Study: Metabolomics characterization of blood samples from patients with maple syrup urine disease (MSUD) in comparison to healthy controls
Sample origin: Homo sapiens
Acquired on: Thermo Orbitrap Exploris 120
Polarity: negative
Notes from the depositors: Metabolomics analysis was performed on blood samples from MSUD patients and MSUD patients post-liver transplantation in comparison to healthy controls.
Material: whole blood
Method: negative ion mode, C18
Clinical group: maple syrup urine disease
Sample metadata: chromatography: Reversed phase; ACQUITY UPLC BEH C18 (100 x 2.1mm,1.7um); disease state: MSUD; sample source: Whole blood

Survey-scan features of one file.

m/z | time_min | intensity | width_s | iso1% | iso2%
328.232 | 2.40 | 7.1e4 | 2 | - | -
777.553 | 2.40 | 6.9e4 | 8 | - | -
764.520 | 2.40 | 5.7e4 | 2 | - | -
675.415 | 2.40 | 5.4e4 | 2 | - | -
639.324 | 2.40 | 5.2e4 | 4 | - | -
156.991 | 2.40 | 2.8e5 | 22 | - | -
763.597 | 2.40 | 2.3e5 | 9 | 63 | -
827.565 | 2.40 | 2.1e5 | 9 | - | -
602.428 | 2.40 | 1.6e5 | 8 | - | -
481.313 | 2.40 | 1.4e5 | 4 | - | -
609.489 | 2.40 | 1.1e5 | 3 | - | -
541.275 | 2.40 | 9.9e4 | 2 | - | -
383.317 | 2.40 | 7.2e4 | 5 | - | -
800.580 | 2.40 | 6.9e4 | 2 | - | -
85.029 | 2.40 | 6.8e4 | 17 | - | -
93.021 | 2.41 | 3.2e5 | 67 | - | -
742.444 | 2.41 | 2.1e5 | 3 | 49 | -
355.264 | 2.41 | 1.2e5 | 2 | - | -
775.548 | 2.41 | 1.1e5 | 10 | - | -
391.281 | 2.41 | 9.9e4 | 2 | - | -
592.467 | 2.41 | 8.2e4 | 7 | - | -
803.600 | 2.41 | 7.5e4 | 15 | - | -
708.598 | 2.41 | 7.4e4 | 8 | - | -
226.128 | 2.41 | 6.8e4 | 24 | - | -
582.511 | 2.41 | 6.5e4 | 6 | - | -
726.596 | 2.41 | 6.1e4 | 2 | - | -
131.948 | 2.41 | 5.6e4 | 6 | - | -
633.510 | 2.41 | 5.0e4 | 2 | - | -
524.277 | 2.41 | 1.7e5 | 3 | 47 | -
306.110 | 2.41 | 9.3e4 | 2 | - | -
686.476 | 2.41 | 8.3e4 | 5 | - | -
407.301 | 2.41 | 7.5e4 | 6 | - | -
662.365 | 2.41 | 6.9e4 | 2 | - | -
333.265 | 2.41 | 1.1e5 | 2 | - | -
405.268 | 2.41 | 9.3e4 | 5 | - | -
560.297 | 2.41 | 8.7e4 | 3 | - | -
564.344 | 2.41 | 8.0e4 | 3 | - | -
393.241 | 2.41 | 7.6e4 | 3 | - | -
372.258 | 2.41 | 7.2e4 | 4 | - | -
510.344 | 2.41 | 6.2e4 | 8 | - | -
315.235 | 2.41 | 5.3e4 | 2 | - | -
606.378 | 2.42 | 1.3e5 | 5 | - | -
530.370 | 2.42 | 1.2e5 | 6 | - | -
805.439 | 2.42 | 1.1e5 | 2 | - | -
282.242 | 2.42 | 9.4e4 | 3 | - | -
315.254 | 2.42 | 6.4e4 | 2 | - | -
871.582 | 2.42 | 4.9e4 | 3 | - | -
411.273 | 2.42 | 1.8e5 | 5 | - | -
504.310 | 2.42 | 1.0e5 | 2 | - | -
196.025 | 2.42 | 5.7e4 | 13 | - | -
408.279 | 2.42 | 5.4e4 | 6 | - | -
150.026 | 2.42 | 4.9e4 | 2 | - | -
123.019 | 2.42 | 4.9e4 | 2 | - | -
279.225 | 2.43 | 4.6e5 | 2 | - | -
508.350 | 2.43 | 1.4e5 | 8 | - | -
768.546 | 2.43 | 1.3e5 | 14 | - | -
397.332 | 2.43 | 9.0e4 | 3 | - | -
646.189 | 2.43 | 7.3e4 | 5 | - | -
117.020 | 2.43 | 6.2e4 | 10 | - | -
211.134 | 2.43 | 5.0e4 | 2 | - | -
104.021 | 2.43 | 6.4e5 | 2 | - | -
493.390 | 2.43 | 2.8e5 | 8 | 36 | -
378.277 | 2.43 | 1.8e5 | 26 | - | -
448.351 | 2.43 | 1.2e5 | 6 | - | -
390.268 | 2.43 | 8.7e4 | 2 | - | -
410.277 | 2.43 | 8.6e4 | 4 | - | -
700.529 | 2.43 | 5.5e4 | 7 | - | -
387.252 | 2.43 | 4.8e4 | 4 | - | -
435.348 | 2.44 | 9.4e4 | 7 | - | -
640.347 | 2.44 | 8.4e4 | 3 | - | -
363.257 | 2.44 | 7.9e4 | 4 | - | -
749.581 | 2.44 | 6.6e4 | 6 | - | -
556.385 | 2.44 | 6.5e4 | 7 | - | -
792.553 | 2.44 | 5.8e4 | 6 | - | -
119.024 | 2.44 | 5.8e4 | 6 | - | -
592.362 | 2.44 | 5.8e4 | 2 | - | -
694.482 | 2.44 | 4.9e4 | 2 | - | -
495.406 | 2.44 | 4.8e4 | 2 | - | -
654.363 | 2.44 | 2.1e5 | 3 | 37 | -
774.545 | 2.44 | 2.0e5 | 14 | - | -
707.594 | 2.44 | 1.8e5 | 9 | - | -
704.620 | 2.44 | 1.7e5 | 18 | - | -
775.597 | 2.44 | 1.4e5 | 13 | 58 | -
204.018 | 2.44 | 8.7e4 | 2 | - | -
457.317 | 2.44 | 8.6e4 | 3 | - | -
142.925 | 2.44 | 4.8e4 | 6 | - | -
767.543 | 2.45 | 4.1e5 | 13 | - | -
538.352 | 2.45 | 2.3e5 | 3 | 30 | -
721.481 | 2.45 | 1.2e5 | 9 | 54 | -
295.264 | 2.45 | 1.2e5 | 3 | - | -
736.560 | 2.45 | 5.4e4 | 6 | - | -
508.282 | 2.45 | 2.6e5 | 2 | 27 | -
789.444 | 2.45 | 9.3e4 | 2 | 43 | -
725.388 | 2.45 | 6.8e4 | 2 | - | -
787.473 | 2.45 | 6.0e4 | 1 | - | -
177.038 | 2.45 | 5.5e4 | 5 | - | -
117.021 | 2.45 | 5.2e4 | 5 | - | -
355.322 | 2.45 | 4.8e4 | 3 | - | -
290.115 | 2.45 | 4.8e4 | 1 | - | -
104.021 | 2.46 | 6.5e5 | 6 | - | -
